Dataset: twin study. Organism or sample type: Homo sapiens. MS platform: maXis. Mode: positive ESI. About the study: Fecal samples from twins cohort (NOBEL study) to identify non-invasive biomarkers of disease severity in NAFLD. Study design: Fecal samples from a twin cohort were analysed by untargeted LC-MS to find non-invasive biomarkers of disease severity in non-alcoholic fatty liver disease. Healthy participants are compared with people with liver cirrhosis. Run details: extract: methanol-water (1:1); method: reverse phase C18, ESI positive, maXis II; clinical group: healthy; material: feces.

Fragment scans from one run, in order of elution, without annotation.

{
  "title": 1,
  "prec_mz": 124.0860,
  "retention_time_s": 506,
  "mz_values": [124.085, 83.059, 97.086],
  "intensity_values": [100, 11, 5]
}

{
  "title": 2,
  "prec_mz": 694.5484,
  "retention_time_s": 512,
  "mz_values": [414.303, 415.307, 691.609, 692.615, 339.272, 416.316, 321.245, 340.275, 215.181, 201.166, 187.149, 357.275, 109.100, 161.130, 135.114, 252.162, 243.179, 159.117, 211.149, 322.262, 128.063, 229.161],
  "intensity_values": [100, 33, 29, 15, 8, 7, 6, 6, 6, 5, 4, 4, 3, 3, 3, 3, 3, 2, 2, 2, 2, 2]
}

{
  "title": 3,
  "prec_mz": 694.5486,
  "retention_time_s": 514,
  "mz_values": [414.304, 691.604, 415.311, 692.611, 321.240, 321.261, 215.182, 133.103, 339.269, 158.083, 159.121, 163.147, 149.135, 201.165, 109.098, 311.238, 340.275, 105.068, 95.087, 550.570, 161.137, 175.150],
  "intensity_values": [100, 43, 31, 21, 14, 8, 8, 7, 6, 6, 6, 4, 4, 4, 4, 4, 3, 3, 3, 3, 3, 3]
}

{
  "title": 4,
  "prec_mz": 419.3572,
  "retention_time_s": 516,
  "mz_values": [419.355, 153.054, 141.059, 125.061, 154.056, 111.046, 99.008, 214.037, 249.118, 299.131, 150.135, 284.821, 80.949, 152.887, 397.218, 183.049, 417.256, 267.163, 155.057, 401.060],
  "intensity_values": [100, 49, 4, 4, 3, 3, 2, 2, 2, 2, 1, 1, 1, 1, 1, 1, 1, 1, 1, 1]
}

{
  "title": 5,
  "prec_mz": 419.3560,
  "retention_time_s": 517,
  "mz_values": [419.354, 153.055, 154.059, 125.053, 293.213, 187.147, 295.168, 126.063, 97.100, 142.058, 99.049, 253.057, 155.081, 279.208, 300.210],
  "intensity_values": [100, 71, 6, 3, 3, 2, 2, 2, 2, 2, 2, 2, 2, 2, 1]
}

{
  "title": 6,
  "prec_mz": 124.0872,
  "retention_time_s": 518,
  "mz_values": [124.087, 83.060],
  "intensity_values": [100, 15]
}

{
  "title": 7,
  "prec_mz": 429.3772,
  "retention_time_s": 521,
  "mz_values": [429.376, 165.092, 177.093, 205.124, 191.109, 163.113, 137.097, 233.157, 166.094, 411.363, 201.130, 303.236, 373.314, 289.222, 109.103, 401.343, 219.136, 135.118, 149.068, 318.246, 175.117, 190.104],
  "intensity_values": [100, 65, 13, 12, 10, 8, 8, 6, 5, 5, 5, 4, 4, 4, 3, 3, 3, 3, 3, 3, 3, 3]
}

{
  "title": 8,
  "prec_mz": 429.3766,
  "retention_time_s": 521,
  "mz_values": [429.377, 165.092, 205.121, 163.113, 166.095, 289.216, 177.092, 191.106, 175.112, 317.245, 233.156, 303.236, 411.361, 219.140, 261.189, 275.203, 177.132, 149.098, 201.128, 401.345, 85.101, 139.076],
  "intensity_values": [100, 45, 7, 6, 6, 5, 5, 5, 5, 4, 3, 3, 3, 3, 3, 3, 2, 2, 2, 2, 2, 2]
}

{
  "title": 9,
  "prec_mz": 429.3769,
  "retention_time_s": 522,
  "mz_values": [429.377, 165.092, 163.111, 219.139, 205.123, 166.095, 177.090, 303.233, 191.108, 175.112, 149.095, 233.154, 289.220, 317.246, 401.343, 247.172, 261.186, 275.202, 201.130, 359.295, 411.367, 373.315],
  "intensity_values": [100, 37, 7, 5, 4, 4, 4, 4, 3, 3, 3, 2, 2, 2, 2, 2, 2, 2, 2, 2, 2, 1]
}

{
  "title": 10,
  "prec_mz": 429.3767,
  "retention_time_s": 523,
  "mz_values": [429.376, 165.092, 163.112, 205.124, 303.235, 177.092, 191.106, 219.138, 233.155, 166.096, 401.346, 275.203, 175.117, 137.096, 411.363, 289.216, 247.170, 149.097, 189.129, 373.307, 201.129, 215.140],
  "intensity_values": [100, 38, 8, 6, 4, 4, 3, 3, 3, 3, 3, 2, 2, 2, 2, 2, 2, 2, 2, 1, 1, 1]
}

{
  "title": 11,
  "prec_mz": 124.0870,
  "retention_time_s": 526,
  "mz_values": [124.088, 84.052],
  "intensity_values": [100, 4]
}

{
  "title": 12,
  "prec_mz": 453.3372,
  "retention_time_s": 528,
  "mz_values": [453.338, 187.038, 167.033, 186.992, 139.111, 265.263, 165.167, 213.036, 214.064, 240.092, 150.089, 123.039, 187.863, 451.310, 188.032, 360.173, 407.337, 188.227, 197.084, 165.131, 386.127],
  "intensity_values": [100, 80, 12, 11, 10, 10, 9, 7, 7, 7, 7, 6, 6, 6, 6, 6, 5, 5, 5, 5, 5]
}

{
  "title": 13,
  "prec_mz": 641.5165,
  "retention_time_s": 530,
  "mz_values": [294.245, 237.221, 106.049, 399.288, 312.254, 145.061, 266.251, 381.275, 330.266, 400.293, 623.496, 295.253, 116.035, 382.289, 163.068, 88.042, 624.485, 313.253, 238.231, 395.300, 308.257, 98.088],
  "intensity_values": [100, 66, 55, 38, 37, 33, 25, 22, 17, 16, 15, 13, 13, 11, 11, 10, 10, 9, 9, 8, 7, 7]
}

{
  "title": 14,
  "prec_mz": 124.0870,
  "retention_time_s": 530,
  "mz_values": [124.088, 83.062, 106.073],
  "intensity_values": [100, 9, 4]
}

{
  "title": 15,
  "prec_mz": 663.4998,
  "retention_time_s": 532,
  "mz_values": [663.498, 421.273, 576.473, 334.239, 577.460, 403.260, 294.240, 645.482, 364.233, 461.274, 123.027, 201.165, 661.678, 660.604, 231.185, 123.118, 404.749, 438.303, 316.250, 442.652, 101.069, 341.263],
  "intensity_values": [100, 16, 14, 7, 6, 5, 3, 3, 2, 2, 2, 2, 2, 2, 2, 2, 2, 2, 2, 2, 2, 2]
}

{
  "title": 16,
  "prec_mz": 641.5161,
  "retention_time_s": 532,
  "mz_values": [294.245, 237.225, 381.278, 312.255, 399.290, 145.062, 106.050, 623.498, 641.513, 417.301, 295.249, 313.260, 400.304, 121.102, 330.264, 266.255, 163.073, 296.254, 400.279, 382.267, 233.181, 81.080],
  "intensity_values": [100, 44, 36, 35, 31, 26, 24, 23, 19, 15, 13, 9, 9, 8, 7, 7, 7, 7, 6, 6, 6, 6]
}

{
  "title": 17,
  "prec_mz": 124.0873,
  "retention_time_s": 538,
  "mz_values": [124.086, 83.060],
  "intensity_values": [100, 14]
}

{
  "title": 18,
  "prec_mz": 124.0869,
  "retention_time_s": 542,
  "mz_values": [124.087, 83.059],
  "intensity_values": [100, 8]
}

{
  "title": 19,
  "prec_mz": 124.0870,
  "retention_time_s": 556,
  "mz_values": [124.086, 83.058],
  "intensity_values": [100, 13]
}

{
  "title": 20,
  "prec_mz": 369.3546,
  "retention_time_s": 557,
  "mz_values": [369.355, 147.115, 243.216, 81.073, 123.116, 161.135, 162.136, 177.161, 215.186, 273.250, 367.270, 109.101, 203.176, 145.103, 179.176, 339.269, 257.225, 237.117, 123.135, 207.212, 135.120, 233.219],
  "intensity_values": [100, 8, 7, 6, 6, 6, 6, 6, 6, 5, 5, 5, 4, 4, 4, 4, 4, 4, 3, 3, 3, 3]
}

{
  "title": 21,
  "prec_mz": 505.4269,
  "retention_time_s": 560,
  "mz_values": [505.432, 503.534, 183.099, 503.340, 277.205, 165.904, 403.324, 503.258, 306.256, 493.392, 502.256, 271.120, 503.407, 305.239, 405.252],
  "intensity_values": [100, 16, 7, 6, 5, 5, 4, 4, 4, 4, 4, 4, 3, 3, 3]
}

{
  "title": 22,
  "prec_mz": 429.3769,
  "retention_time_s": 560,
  "mz_values": [429.377, 165.092, 163.115, 166.095, 205.126, 219.143, 411.366, 149.101, 401.344, 95.085, 175.111, 201.131, 139.074, 317.243, 191.109, 331.265, 247.176, 164.087, 275.202, 135.081, 164.121, 261.190],
  "intensity_values": [100, 48, 8, 5, 5, 4, 3, 3, 3, 3, 3, 3, 2, 2, 2, 2, 2, 2, 2, 2, 2, 2]
}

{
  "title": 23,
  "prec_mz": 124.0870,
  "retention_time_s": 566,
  "mz_values": [124.087, 84.056],
  "intensity_values": [100, 4]
}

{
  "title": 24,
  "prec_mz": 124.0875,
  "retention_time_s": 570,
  "mz_values": [124.088, 83.060],
  "intensity_values": [100, 12]
}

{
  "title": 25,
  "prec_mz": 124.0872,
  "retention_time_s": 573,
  "mz_values": [124.087, 83.063],
  "intensity_values": [100, 5]
}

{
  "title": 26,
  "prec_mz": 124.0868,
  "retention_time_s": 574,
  "mz_values": [124.088, 83.059],
  "intensity_values": [100, 4]
}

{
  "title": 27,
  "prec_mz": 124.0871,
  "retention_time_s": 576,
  "mz_values": [124.087, 107.057],
  "intensity_values": [100, 2]
}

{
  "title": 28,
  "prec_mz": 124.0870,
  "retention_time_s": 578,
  "mz_values": [124.088, 83.059],
  "intensity_values": [100, 5]
}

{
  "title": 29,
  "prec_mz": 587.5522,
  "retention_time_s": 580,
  "mz_values": [587.554, 207.062, 585.394, 566.508, 278.032, 106.066, 207.103, 584.346, 584.386, 392.204, 381.198, 585.345, 241.149, 525.493, 503.429, 585.450, 322.992, 584.522, 579.639],
  "intensity_values": [100, 4, 4, 4, 4, 4, 3, 3, 3, 3, 2, 2, 2, 2, 2, 2, 2, 2, 2]
}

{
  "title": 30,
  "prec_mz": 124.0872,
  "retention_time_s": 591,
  "mz_values": [124.087, 107.059],
  "intensity_values": [100, 4]
}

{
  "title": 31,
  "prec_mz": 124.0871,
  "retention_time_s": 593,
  "mz_values": [124.088, 83.060, 81.049],
  "intensity_values": [100, 6, 3]
}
